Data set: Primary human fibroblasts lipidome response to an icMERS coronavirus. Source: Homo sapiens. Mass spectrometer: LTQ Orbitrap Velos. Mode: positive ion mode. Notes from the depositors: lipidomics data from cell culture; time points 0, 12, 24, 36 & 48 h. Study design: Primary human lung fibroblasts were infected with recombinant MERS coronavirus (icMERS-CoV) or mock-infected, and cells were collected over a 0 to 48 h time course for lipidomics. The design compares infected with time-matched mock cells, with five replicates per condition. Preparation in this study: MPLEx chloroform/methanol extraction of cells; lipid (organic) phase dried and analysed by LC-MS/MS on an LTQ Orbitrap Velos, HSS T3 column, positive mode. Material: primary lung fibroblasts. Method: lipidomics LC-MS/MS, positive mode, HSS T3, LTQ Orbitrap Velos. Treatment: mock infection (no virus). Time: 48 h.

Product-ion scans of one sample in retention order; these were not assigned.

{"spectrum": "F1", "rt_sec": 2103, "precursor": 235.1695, "peaks": [[100.0567, 1], [113.1164, 4], [118.0606, 100], [123.0846, 5], [128.9275, 4], [131.1541, 3], [132.9712, 1], [137.1680, 6], [147.1614, 6], [152.9856, 2], [157.1264, 1], [165.1566, 5], [175.1429, 8], [176.2017, 2], [177.2229, 9], [179.1756, 9], [189.1610, 5], [193.1731, 15], [193.8167, 5], [199.2439, 3], [203.1763, 3], [204.9149, 3], [207.0259, 2], [217.1852, 45], [218.2071, 2]]}

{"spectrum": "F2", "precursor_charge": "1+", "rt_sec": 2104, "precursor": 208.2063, "peaks": [[111.1029, 1], [127.0518, 1], [149.0604, 1], [166.1593, 1], [208.2060, 100]]}

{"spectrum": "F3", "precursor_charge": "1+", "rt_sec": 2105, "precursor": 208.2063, "peaks": [[125.0703, 14], [150.0857, 14], [151.1743, 9], [160.0931, 20], [166.9597, 45], [167.9215, 22], [180.1956, 58], [185.0089, 20], [189.9878, 100], [191.1390, 32], [192.0455, 10]]}

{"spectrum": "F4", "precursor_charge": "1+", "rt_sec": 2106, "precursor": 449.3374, "peaks": [[103.9831, 36], [118.0604, 41], [123.1175, 62], [125.1276, 38], [128.9533, 100], [137.1316, 47], [149.1353, 41], [162.0661, 44], [170.8130, 46], [217.2608, 46], [220.2207, 41], [312.9853, 46], [338.6569, 38], [375.2379, 47]]}

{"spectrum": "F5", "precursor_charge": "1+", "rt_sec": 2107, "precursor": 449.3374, "peaks": [[193.1016, 5], [209.1435, 4], [222.0991, 2], [235.2683, 5], [276.0795, 2], [287.2273, 3], [307.1980, 3], [352.1386, 4], [361.3751, 4], [363.3855, 6], [364.1866, 4], [364.9646, 8], [369.3098, 4], [376.3600, 5], [379.3573, 4], [389.3169, 22], [390.3082, 3], [391.3490, 5], [392.3863, 3], [393.3436, 5], [405.6816, 7], [406.4337, 3], [407.3629, 13], [413.4207, 5], [431.3795, 100], [432.4165, 10], [433.1950, 5], [441.4057, 6]]}

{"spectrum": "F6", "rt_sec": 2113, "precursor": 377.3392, "peaks": [[128.9534, 10], [131.1304, 1], [146.1254, 1], [160.9863, 1], [172.7957, 1], [214.1710, 1], [215.7517, 2], [234.9181, 2], [309.1740, 2], [314.9190, 1], [354.9529, 1], [361.3199, 1], [377.3388, 100]]}

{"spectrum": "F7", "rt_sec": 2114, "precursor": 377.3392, "peaks": [[119.1372, 3], [123.1277, 4], [124.8499, 4], [134.1600, 4], [136.9549, 5], [151.1433, 5], [153.1618, 4], [179.0966, 7], [207.2368, 4], [209.1853, 4], [223.2222, 4], [231.1904, 4], [251.2789, 3], [263.2840, 3], [267.2990, 3], [289.2173, 11], [292.2633, 8], [293.1198, 11], [301.0050, 7], [319.3398, 25], [321.3046, 6], [331.3861, 3], [336.4081, 4], [347.6663, 3], [349.3825, 5], [359.3979, 100], [360.3144, 14], [368.7334, 4]]}

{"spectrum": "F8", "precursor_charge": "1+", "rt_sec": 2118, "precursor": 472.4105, "peaks": [[188.1233, 20], [193.0456, 7], [250.2958, 7], [255.1558, 12], [257.3147, 8], [261.2323, 10], [297.1849, 8], [309.3040, 9], [313.2066, 19], [314.2697, 8], [340.3333, 7], [341.1900, 8], [369.7119, 7], [387.1702, 36], [391.2724, 9], [403.3195, 7], [409.1791, 20], [412.4490, 20], [413.2763, 15], [414.6657, 16], [417.4053, 60], [427.2318, 25], [429.1298, 26], [437.8103, 8], [447.0247, 10], [455.4848, 100], [456.2079, 18], [457.2812, 19]]}

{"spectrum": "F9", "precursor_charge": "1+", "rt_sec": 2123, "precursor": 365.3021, "peaks": [[81.0500, 3], [109.0986, 4], [111.1263, 3], [137.0675, 5], [139.0647, 3], [151.0832, 6], [164.9942, 7], [169.0478, 3], [211.2213, 3], [225.0747, 5], [227.2644, 3], [233.0885, 3], [239.1602, 11], [240.2623, 2], [253.2371, 8], [262.2308, 4], [277.2993, 5], [281.2492, 5], [282.3551, 3], [293.2514, 3], [305.1990, 8], [306.1966, 6], [321.2595, 6], [323.2544, 3], [329.3232, 5], [330.3710, 4], [347.3448, 100], [348.3797, 14]]}

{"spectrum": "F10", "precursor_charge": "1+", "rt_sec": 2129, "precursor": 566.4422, "peaks": [[285.2883, 3], [306.7612, 3], [369.3864, 100], [406.4156, 3], [420.3777, 5], [444.6627, 6], [451.2874, 4], [461.5037, 3], [465.3869, 3], [478.5042, 6], [481.0118, 10], [482.1686, 6], [485.3479, 4], [506.7163, 7], [507.3858, 10], [509.1602, 16], [511.5474, 9], [520.9512, 5], [521.6736, 8], [523.1307, 4], [524.4315, 4], [530.2011, 3], [531.5854, 5], [534.4275, 4], [539.4949, 3], [548.4562, 46], [549.4681, 35], [557.4932, 8]]}

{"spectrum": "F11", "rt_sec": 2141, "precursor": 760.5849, "peaks": [[184.0105, 100], [281.1752, 3], [297.3516, 23], [301.2143, 8], [390.4259, 2], [429.3058, 1], [433.2255, 2], [478.3448, 2], [483.5405, 9], [487.3352, 12], [490.3975, 1], [496.3937, 1], [497.5660, 10], [501.6708, 1], [503.3276, 2], [504.3218, 2], [505.2779, 5], [521.7547, 2], [575.7358, 3], [606.7824, 2], [646.1754, 1], [675.5215, 3], [683.7195, 12], [702.7410, 2], [729.5040, 1], [742.6273, 3], [743.5079, 10], [752.3084, 4]]}

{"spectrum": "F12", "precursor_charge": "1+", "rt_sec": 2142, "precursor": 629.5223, "peaks": [[363.2737, 2], [364.2826, 1], [388.2812, 1], [431.3366, 18], [444.3474, 1], [461.3356, 2], [475.3997, 8], [487.3993, 2], [500.4040, 1], [517.3973, 34], [543.4614, 7], [555.4670, 1], [556.4684, 1], [557.4764, 1], [571.3940, 1], [614.4993, 2], [629.5226, 100]]}

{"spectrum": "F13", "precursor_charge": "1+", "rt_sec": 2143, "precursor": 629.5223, "peaks": [[362.3631, 1], [364.2949, 4], [388.3348, 1], [431.3904, 24], [432.4583, 1], [461.4067, 5], [475.4688, 8], [476.4242, 2], [487.4252, 8], [500.4620, 2], [517.4716, 100], [518.4635, 5], [543.5200, 16], [557.6706, 1], [571.5696, 1], [573.5493, 2], [599.5788, 2], [610.7381, 1], [611.5594, 2], [614.6782, 2]]}

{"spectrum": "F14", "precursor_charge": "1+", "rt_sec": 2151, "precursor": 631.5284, "peaks": [[184.0737, 1], [363.2688, 1], [364.2737, 1], [365.2795, 1], [431.3364, 3], [432.3394, 9], [433.3422, 6], [462.3338, 1], [463.3393, 1], [475.3987, 2], [476.4025, 9], [477.4053, 4], [488.4033, 1], [489.4042, 1], [502.4151, 1], [517.3987, 3], [518.3999, 18], [519.4028, 17], [543.4586, 1], [544.4667, 3], [545.4678, 4], [557.4758, 1], [558.4803, 1], [559.4873, 1], [615.5004, 1], [616.5075, 2], [631.5287, 100]]}

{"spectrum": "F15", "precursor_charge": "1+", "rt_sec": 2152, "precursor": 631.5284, "peaks": [[365.4244, 3], [431.4105, 6], [432.3771, 17], [433.4136, 13], [462.4388, 5], [463.4878, 3], [475.4571, 4], [476.4922, 10], [477.5599, 6], [478.5413, 2], [488.4382, 5], [489.5818, 6], [502.5012, 2], [517.4904, 11], [518.4796, 63], [519.4893, 100], [520.4416, 5], [543.6788, 3], [544.5837, 7], [545.6727, 16], [546.7219, 2], [558.6288, 2], [559.6227, 3], [573.6315, 2], [601.7479, 2], [613.5052, 6], [614.6776, 3], [616.6540, 2]]}

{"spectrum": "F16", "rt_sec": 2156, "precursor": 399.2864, "peaks": [[111.0547, 3], [129.0271, 6], [199.0509, 14], [205.0961, 3], [207.1724, 2], [233.1465, 3], [247.1572, 2], [255.2053, 21], [269.2288, 2], [273.1424, 5], [283.7157, 2], [299.1594, 100], [311.3596, 2], [313.1955, 3], [313.8944, 4], [325.2500, 3], [337.3839, 3], [339.1414, 6], [341.0972, 4], [343.1275, 2], [354.9022, 5], [357.1999, 2], [363.2826, 5], [367.4206, 2], [371.2776, 2], [380.3755, 2], [381.4229, 27], [382.3556, 3]]}

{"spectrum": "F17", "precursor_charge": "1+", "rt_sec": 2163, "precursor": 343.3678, "peaks": [[86.9918, 5], [123.0187, 5], [135.0313, 8], [142.9336, 8], [155.1267, 13], [157.1195, 9], [198.1802, 22], [200.8129, 10], [205.0236, 11], [231.1521, 15], [237.2302, 31], [240.2505, 65], [243.2147, 33], [255.2327, 13], [259.2661, 54], [260.2700, 12], [279.2781, 4], [279.9817, 11], [283.2435, 24], [299.0306, 12], [300.3517, 6], [301.2704, 6], [310.6813, 11], [313.0607, 11], [317.0399, 11], [325.3633, 100], [326.3164, 10], [327.2329, 5]]}

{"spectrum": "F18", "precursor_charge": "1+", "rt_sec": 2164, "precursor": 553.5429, "peaks": [[219.1714, 1], [385.2776, 1], [421.4655, 2], [430.1630, 1], [467.7150, 1], [468.3719, 2], [469.2909, 3], [493.5800, 3], [494.5736, 2], [495.5545, 100], [496.4483, 2], [497.5265, 2], [509.1472, 3], [518.4752, 2], [535.5126, 10], [536.5287, 78], [537.5034, 1], [544.8039, 1]]}

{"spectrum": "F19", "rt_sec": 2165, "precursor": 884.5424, "peaks": [[241.1739, 9], [520.5101, 6], [602.4037, 9], [615.5699, 15], [634.2072, 5], [649.6914, 9], [715.1801, 11], [734.6740, 13], [764.4737, 9], [779.5919, 8], [792.6257, 8], [796.6087, 7], [797.6423, 100], [799.5443, 19], [800.6948, 7], [810.7301, 10], [824.6088, 5], [826.0058, 24], [827.0416, 21], [840.0660, 11], [841.5789, 9], [853.0919, 14], [854.5084, 17], [857.5618, 8], [862.9800, 14], [866.7960, 31], [867.6569, 12], [868.5126, 10]]}

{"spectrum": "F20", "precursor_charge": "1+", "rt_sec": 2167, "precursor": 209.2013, "peaks": [[85.0599, 4], [89.0609, 4], [93.1180, 1], [107.1180, 1], [121.0871, 7], [123.9607, 2], [125.0929, 7], [128.9295, 6], [135.0571, 2], [138.1720, 5], [139.0601, 11], [148.1034, 3], [151.0781, 4], [153.1740, 13], [153.9602, 4], [155.0531, 2], [163.0277, 10], [164.1112, 3], [166.2138, 15], [167.1006, 27], [167.9891, 24], [168.9253, 5], [173.1307, 10], [181.1329, 5], [183.2067, 5], [191.1599, 100]]}

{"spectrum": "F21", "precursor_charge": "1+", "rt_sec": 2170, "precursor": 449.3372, "peaks": [[111.0354, 5], [123.0507, 11], [151.1883, 4], [165.0589, 4], [191.1575, 5], [219.1496, 4], [291.2477, 9], [297.2589, 6], [305.1185, 4], [307.2501, 7], [311.0713, 7], [335.2142, 7], [336.2608, 4], [365.2125, 11], [377.4184, 6], [389.3484, 33], [391.2090, 5], [391.8242, 5], [393.3013, 10], [396.3498, 4], [403.3680, 5], [404.3463, 10], [407.4030, 6], [423.0252, 5], [431.3635, 100], [432.3586, 15], [433.4662, 5], [440.6667, 7]]}

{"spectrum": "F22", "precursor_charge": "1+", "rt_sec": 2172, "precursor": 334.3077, "peaks": [[93.1190, 3], [101.1154, 7], [105.1008, 6], [121.1436, 11], [137.1008, 4], [150.1089, 19], [151.0367, 8], [162.0219, 4], [165.0926, 4], [174.9576, 6], [179.1989, 14], [193.0880, 7], [219.2237, 12], [221.2182, 7], [222.9646, 16], [225.0205, 4], [246.2606, 18], [291.0281, 10], [298.3056, 12], [299.1907, 19], [302.2040, 21], [305.2540, 6], [306.3581, 5], [307.9281, 11], [316.3350, 100], [325.8298, 22], [326.8527, 10]]}

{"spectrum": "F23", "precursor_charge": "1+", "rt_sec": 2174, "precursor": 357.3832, "peaks": [[100.0258, 3], [123.0682, 7], [157.1803, 3], [189.2127, 5], [191.1610, 4], [209.2187, 8], [213.2622, 3], [245.2104, 6], [247.1867, 4], [268.9953, 15], [270.2400, 9], [271.2391, 10], [273.2109, 9], [275.0141, 4], [277.2765, 4], [285.7357, 10], [287.1390, 11], [291.3214, 4], [296.3701, 25], [297.3458, 8], [301.3640, 5], [314.1917, 6], [321.3694, 9], [339.1966, 16], [340.3672, 100], [341.2444, 18], [342.2195, 7], [357.3852, 90]]}

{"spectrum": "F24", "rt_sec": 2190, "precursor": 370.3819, "peaks": [[93.0032, 5], [100.0391, 4], [106.0862, 7], [128.9539, 8], [132.0176, 5], [133.8233, 4], [161.0047, 4], [186.1998, 4], [192.1636, 4], [346.0183, 4], [348.3652, 4], [352.3574, 100], [364.0881, 4], [367.1861, 4]]}

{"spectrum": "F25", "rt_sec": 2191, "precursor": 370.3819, "peaks": [[99.0824, 2], [118.0881, 2], [123.0631, 2], [124.0103, 2], [147.1672, 2], [167.1367, 2], [220.2581, 2], [234.2813, 2], [244.2392, 3], [268.8734, 2], [274.3143, 2], [285.0703, 3], [286.1736, 3], [301.2557, 2], [310.3780, 2], [312.2820, 4], [323.2883, 3], [326.7091, 2], [327.3688, 2], [328.3425, 3], [329.1451, 2], [334.0540, 2], [335.3772, 16], [340.3572, 2], [352.3853, 100], [353.3760, 15], [355.1760, 49], [362.4303, 3]]}

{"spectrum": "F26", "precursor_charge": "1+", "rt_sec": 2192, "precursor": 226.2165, "peaks": [[72.0975, 25], [86.0657, 88], [123.1035, 5], [127.1005, 7], [127.9832, 9], [128.9067, 28], [136.1118, 4], [151.0154, 4], [153.0883, 3], [155.0934, 10], [166.1027, 100], [167.1189, 66], [168.1157, 22], [169.0718, 24], [171.0031, 2], [180.1606, 29], [181.0659, 20], [184.1424, 28], [185.0606, 4], [191.1424, 8], [194.2018, 27], [198.1441, 5], [209.2138, 48], [209.9290, 4]]}

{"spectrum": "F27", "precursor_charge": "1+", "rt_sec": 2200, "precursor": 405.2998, "peaks": [[99.1076, 72], [113.1113, 26], [121.1034, 9], [127.1340, 39], [141.1566, 64], [149.0497, 63], [151.1274, 16], [179.0406, 8], [247.1605, 93], [260.2605, 9], [261.2471, 51], [265.2240, 16], [267.1176, 9], [275.1907, 82], [279.2901, 13], [284.8008, 8], [289.1480, 72], [293.1863, 19], [307.3187, 16], [319.9692, 13], [320.8966, 12], [335.4148, 7], [339.3930, 8], [345.2329, 8], [346.1757, 10], [363.2578, 20], [387.4426, 100], [388.4587, 20]]}

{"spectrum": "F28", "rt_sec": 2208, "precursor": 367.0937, "peaks": [[95.0893, 5], [111.1086, 6], [123.0799, 13], [125.1174, 8], [137.0332, 9], [139.1406, 7], [149.0865, 14], [151.1464, 7], [167.1243, 6], [191.2078, 20], [205.2205, 8], [212.2300, 8], [233.1978, 6], [251.2398, 5], [255.1971, 6], [257.1873, 5], [279.2046, 6], [307.0824, 6], [308.3669, 7], [309.0275, 91], [310.3291, 16], [311.2282, 13], [321.3644, 7], [322.3315, 6], [339.2222, 6], [340.1346, 40], [348.3623, 14], [349.3034, 100]]}

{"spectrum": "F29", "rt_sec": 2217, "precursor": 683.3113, "peaks": [[330.1959, 2], [355.1127, 2], [361.1601, 2], [429.1793, 3], [481.4485, 2], [495.1468, 2], [499.3463, 2], [537.3648, 7], [551.3602, 3], [567.3497, 3], [574.4980, 2], [595.4508, 2], [597.4877, 2], [598.2025, 2], [599.2510, 3], [607.2241, 2], [611.4138, 2], [616.3582, 2], [622.7679, 2], [623.5693, 3], [625.4289, 4], [626.4197, 2], [627.3738, 3], [637.6995, 1], [639.0268, 7], [665.7100, 42], [666.3679, 100], [674.8267, 4]]}

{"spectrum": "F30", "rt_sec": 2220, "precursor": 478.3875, "peaks": [[127.0226, 8], [165.0193, 5], [180.1507, 5], [208.2058, 4], [229.1913, 4], [243.1341, 4], [300.3330, 100], [301.3324, 6], [361.3477, 4], [363.2607, 7], [376.3900, 8], [380.4109, 6], [393.0858, 5], [394.2079, 9], [396.1162, 5], [418.3279, 6], [419.4422, 7], [420.3973, 5], [423.3921, 9], [427.4478, 6], [432.3057, 5], [433.4155, 14], [434.2585, 4], [443.4109, 11], [456.8103, 4], [457.7737, 4], [460.4089, 66], [461.4007, 66]]}

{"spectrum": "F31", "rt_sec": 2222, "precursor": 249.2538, "peaks": [[71.0603, 2], [109.0471, 2], [118.0587, 28], [132.0804, 100], [132.8916, 2], [160.1670, 3], [161.1586, 8], [165.1428, 2], [176.2013, 11], [189.1739, 5], [203.2038, 7], [207.1745, 3], [221.1967, 2], [231.2191, 16], [232.1335, 7]]}

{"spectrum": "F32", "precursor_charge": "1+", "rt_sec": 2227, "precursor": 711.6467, "peaks": [[340.9434, 23], [353.3623, 17], [367.2968, 26], [369.2214, 32], [492.0397, 13], [511.4111, 13], [543.9742, 12], [561.7426, 27], [587.6443, 61], [588.6027, 19], [613.5020, 18], [626.5308, 33], [627.3220, 20], [635.6235, 22], [648.8113, 32], [651.3130, 15], [652.4966, 100], [653.1963, 17], [653.8115, 39], [664.6216, 22], [665.5196, 21], [668.2200, 25], [675.6099, 27], [676.6704, 22], [677.7233, 15], [693.6242, 28], [694.5163, 75], [695.5031, 25]]}

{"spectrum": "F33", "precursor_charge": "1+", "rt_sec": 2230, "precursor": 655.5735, "peaks": [[177.0093, 6], [228.2214, 9], [286.3014, 39], [301.3640, 6], [311.0948, 11], [334.3066, 8], [336.3131, 7], [352.4032, 37], [353.4154, 17], [354.4130, 29], [381.3737, 7], [382.7087, 8], [523.7506, 7], [551.6656, 9], [563.6275, 30], [570.6426, 7], [571.4031, 9], [573.3400, 9], [579.7289, 9], [583.3854, 9], [595.6397, 11], [596.9695, 37], [597.6574, 100], [610.5485, 9], [612.3408, 9], [637.5192, 26], [638.5392, 16], [644.5236, 8]]}

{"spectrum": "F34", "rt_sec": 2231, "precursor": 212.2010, "peaks": [[57.9996, 14], [82.0706, 6], [110.0719, 5], [116.0042, 7], [122.0709, 37], [123.1543, 9], [126.0813, 48], [141.1145, 27], [150.1137, 19], [152.1366, 100], [155.1636, 13], [166.1876, 42], [176.1551, 31], [183.0973, 3], [194.1636, 73], [195.2404, 63]]}

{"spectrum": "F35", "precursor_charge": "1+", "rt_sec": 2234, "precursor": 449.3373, "peaks": [[122.9806, 8], [161.1129, 3], [193.1318, 6], [291.2701, 8], [319.3602, 7], [327.2561, 5], [336.2715, 3], [343.2190, 4], [361.3369, 4], [365.3567, 5], [366.3326, 3], [371.2657, 4], [376.3532, 9], [383.6638, 4], [389.3957, 89], [390.3091, 4], [391.4536, 15], [392.4400, 3], [393.3408, 3], [394.9897, 3], [403.4707, 13], [404.4977, 18], [419.3985, 6], [431.3629, 100], [432.2597, 16], [433.1873, 6], [441.4245, 3], [447.4567, 5]]}

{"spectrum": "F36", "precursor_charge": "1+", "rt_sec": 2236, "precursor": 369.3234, "peaks": [[102.0512, 2], [112.0757, 5], [198.0341, 2], [217.9338, 2], [245.0986, 2], [266.0510, 2], [266.9275, 2], [324.3258, 9], [327.0765, 6], [351.3451, 32], [352.2192, 2], [369.3240, 100]]}

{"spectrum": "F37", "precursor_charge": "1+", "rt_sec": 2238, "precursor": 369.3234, "peaks": [[83.0710, 1], [123.0734, 1], [139.0666, 3], [141.1847, 2], [185.0775, 1], [189.1062, 1], [197.1017, 2], [215.2128, 2], [219.1024, 2], [239.2178, 2], [243.1598, 2], [247.1665, 1], [255.1750, 1], [259.2592, 1], [266.8644, 1], [295.3544, 3], [299.2020, 1], [309.2891, 6], [311.3536, 3], [313.1999, 2], [324.3755, 8], [325.3592, 2], [327.2267, 5], [327.9704, 1], [351.3682, 100], [352.4215, 5], [361.0522, 4], [369.3285, 60]]}

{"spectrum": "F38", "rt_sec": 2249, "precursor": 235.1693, "peaks": [[104.9706, 3], [109.1410, 3], [119.1186, 2], [121.1265, 4], [125.1307, 3], [128.9375, 36], [147.1169, 5], [149.0436, 7], [155.9139, 5], [158.0665, 3], [165.2021, 24], [167.2134, 5], [175.0896, 7], [177.0607, 5], [178.0596, 3], [179.1271, 22], [192.9951, 68], [199.1890, 4], [207.2346, 18], [217.2096, 100]]}

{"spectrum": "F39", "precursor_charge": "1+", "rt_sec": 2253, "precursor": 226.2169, "peaks": [[59.0830, 1], [87.0994, 4], [98.0815, 1], [113.1223, 5], [123.0539, 6], [128.1672, 2], [129.0045, 1], [138.1106, 14], [142.0977, 2], [151.1976, 4], [152.1643, 2], [155.0623, 2], [162.9341, 2], [166.2095, 41], [167.1276, 37], [169.2010, 2], [182.1785, 7], [183.0620, 1], [184.0737, 2], [185.0162, 5], [198.1375, 2], [199.1940, 8], [208.1412, 100], [209.1975, 14], [210.1318, 4]]}

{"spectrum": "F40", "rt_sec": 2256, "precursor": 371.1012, "peaks": [[128.9726, 12], [133.1085, 2], [147.0506, 13], [176.9857, 2], [215.0470, 2], [239.1121, 2], [241.1732, 9], [255.1500, 1], [258.0260, 1], [259.1952, 37], [268.2654, 5], [271.3217, 3], [283.1927, 3], [292.1645, 3], [297.3610, 5], [309.1584, 2], [311.2410, 2], [313.0616, 2], [314.3811, 16], [315.3729, 10], [325.3839, 1], [326.9225, 4], [327.8929, 2], [329.0028, 2], [337.2822, 1], [353.3177, 21], [354.2781, 3], [355.0799, 100]]}

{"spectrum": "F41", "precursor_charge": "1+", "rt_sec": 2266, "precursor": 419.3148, "peaks": [[71.1055, 5], [83.1074, 5], [112.9869, 9], [127.0764, 80], [149.0556, 18], [167.0227, 11], [261.1612, 14], [269.3018, 6], [273.9470, 12], [275.1794, 100], [279.2439, 24], [287.3068, 6], [289.2750, 6], [293.1604, 81], [307.0607, 7], [333.3721, 9], [335.0428, 6], [345.1780, 8], [353.3081, 5], [362.9826, 30], [369.4443, 8], [378.1653, 9], [384.3233, 7], [387.3998, 6], [389.6710, 4], [401.3555, 52], [402.3118, 51], [410.9330, 13]]}

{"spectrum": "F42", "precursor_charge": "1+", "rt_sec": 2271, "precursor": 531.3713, "peaks": [[150.8135, 12], [190.1646, 11], [197.0174, 7], [255.3010, 7], [257.3238, 6], [263.1150, 9], [331.1753, 7], [385.4124, 6], [391.4217, 12], [396.7688, 7], [443.4992, 15], [444.2746, 10], [446.0720, 19], [447.1645, 17], [449.2067, 8], [459.8216, 8], [471.4697, 36], [473.4894, 16], [487.0654, 18], [490.1177, 8], [490.8546, 24], [495.4500, 6], [496.5219, 8], [512.8959, 21], [513.5140, 100], [514.4919, 14], [522.9918, 24], [525.4379, 16]]}

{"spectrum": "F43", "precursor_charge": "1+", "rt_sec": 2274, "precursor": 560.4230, "peaks": [[222.2525, 56], [223.2297, 23], [237.1970, 8], [269.1825, 18], [331.1621, 10], [371.4062, 14], [372.3598, 10], [427.4985, 10], [437.4947, 18], [442.5345, 12], [473.4587, 80], [475.3040, 19], [476.0973, 10], [479.5071, 15], [486.8416, 22], [501.7628, 17], [503.3973, 9], [506.9341, 14], [515.6220, 65], [517.3764, 11], [524.7167, 12], [525.6320, 32], [541.3803, 20], [542.4576, 73], [543.3997, 100], [544.4851, 10], [551.4022, 21], [552.3582, 12]]}

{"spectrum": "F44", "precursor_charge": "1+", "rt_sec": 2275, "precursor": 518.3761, "peaks": [[305.1288, 2], [361.1927, 67], [417.2555, 100], [473.3175, 47]]}

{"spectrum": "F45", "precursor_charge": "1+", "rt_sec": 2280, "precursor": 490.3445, "peaks": [[181.1109, 4], [318.2969, 8], [371.3068, 9], [387.3586, 10], [395.4708, 16], [401.9621, 11], [405.0836, 13], [407.4895, 6], [409.0964, 6], [415.0511, 9], [430.3798, 13], [431.1653, 7], [432.7086, 21], [433.5273, 5], [434.3783, 7], [446.3510, 13], [448.5237, 9], [452.3945, 7], [454.5193, 32], [455.5323, 8], [462.4528, 8], [464.9453, 5], [472.4840, 87], [473.4645, 100], [474.4335, 17], [479.2316, 18], [481.9784, 14], [484.7860, 16]]}

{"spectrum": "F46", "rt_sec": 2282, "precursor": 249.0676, "peaks": [[95.0738, 1], [118.1161, 21], [132.1109, 100], [149.1287, 1], [165.1302, 2], [166.9445, 1], [175.1904, 1], [176.1693, 2], [191.1342, 1], [193.1304, 1], [203.2237, 2], [221.2128, 2], [231.1932, 8]]}

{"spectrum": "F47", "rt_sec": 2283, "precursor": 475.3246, "peaks": [[128.9530, 1], [305.1300, 4], [306.1339, 11], [307.1359, 10], [361.1920, 11], [362.1959, 67], [363.1987, 100], [418.2586, 9], [419.2616, 31], [475.3219, 4]]}

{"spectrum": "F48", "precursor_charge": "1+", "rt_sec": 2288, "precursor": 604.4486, "peaks": [[132.0794, 100], [135.0238, 9], [265.2478, 20], [296.8304, 14], [310.2964, 8], [345.1898, 8], [436.5217, 7], [473.4809, 12], [474.4315, 9], [497.5163, 8], [513.6813, 7], [515.2354, 8], [519.2138, 27], [520.2955, 22], [527.5282, 13], [536.5778, 9], [544.4353, 9], [545.5263, 26], [547.5653, 22], [550.6257, 8], [559.6854, 26], [563.6812, 7], [569.6151, 20], [577.1821, 12], [585.8385, 17], [586.5912, 99], [587.5917, 62], [595.4863, 19]]}

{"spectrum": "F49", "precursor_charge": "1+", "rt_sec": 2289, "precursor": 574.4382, "peaks": [[142.9470, 2], [221.1192, 2], [259.1039, 3], [270.1689, 2], [279.3490, 3], [301.1789, 100], [311.3087, 63], [354.2324, 3], [413.2938, 4], [489.6688, 8], [490.3999, 3], [497.5700, 16], [500.4876, 3], [501.3405, 2], [505.4896, 3], [507.3366, 4], [511.5484, 4], [514.3779, 8], [515.4054, 3], [516.3468, 6], [518.5095, 4], [529.3834, 10], [532.9948, 3], [534.0572, 3], [538.9400, 7], [542.4241, 3], [556.5081, 28], [557.4230, 98]]}

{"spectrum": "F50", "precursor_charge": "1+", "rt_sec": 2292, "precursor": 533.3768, "peaks": [[128.9720, 5], [138.9988, 6], [210.2150, 16], [253.2641, 7], [262.1664, 7], [267.2148, 5], [285.1058, 4], [296.0103, 7], [325.2378, 3], [339.2252, 8], [373.3202, 6], [401.4701, 4], [407.3095, 4], [435.4345, 7], [445.7501, 7], [448.9328, 6], [471.3499, 5], [473.5763, 100], [474.4640, 18], [475.3629, 12], [477.3575, 14], [488.5485, 13], [489.7268, 16], [491.3274, 14], [503.8708, 5], [515.5350, 74], [516.4665, 23], [525.1628, 28]]}

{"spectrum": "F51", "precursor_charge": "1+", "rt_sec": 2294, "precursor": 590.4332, "peaks": [[271.2030, 6], [309.2110, 4], [323.0660, 12], [335.3533, 9], [345.9222, 5], [371.3383, 8], [388.2878, 4], [406.2569, 5], [442.2947, 6], [447.4358, 5], [470.8689, 6], [481.4959, 6], [503.3478, 10], [504.8701, 12], [506.4712, 6], [509.0554, 5], [530.4702, 9], [532.0981, 15], [546.0064, 7], [547.4153, 6], [553.2247, 4], [555.6362, 13], [556.5983, 5], [559.0580, 12], [572.5601, 32], [573.5192, 100], [574.4380, 8], [584.7819, 5]]}
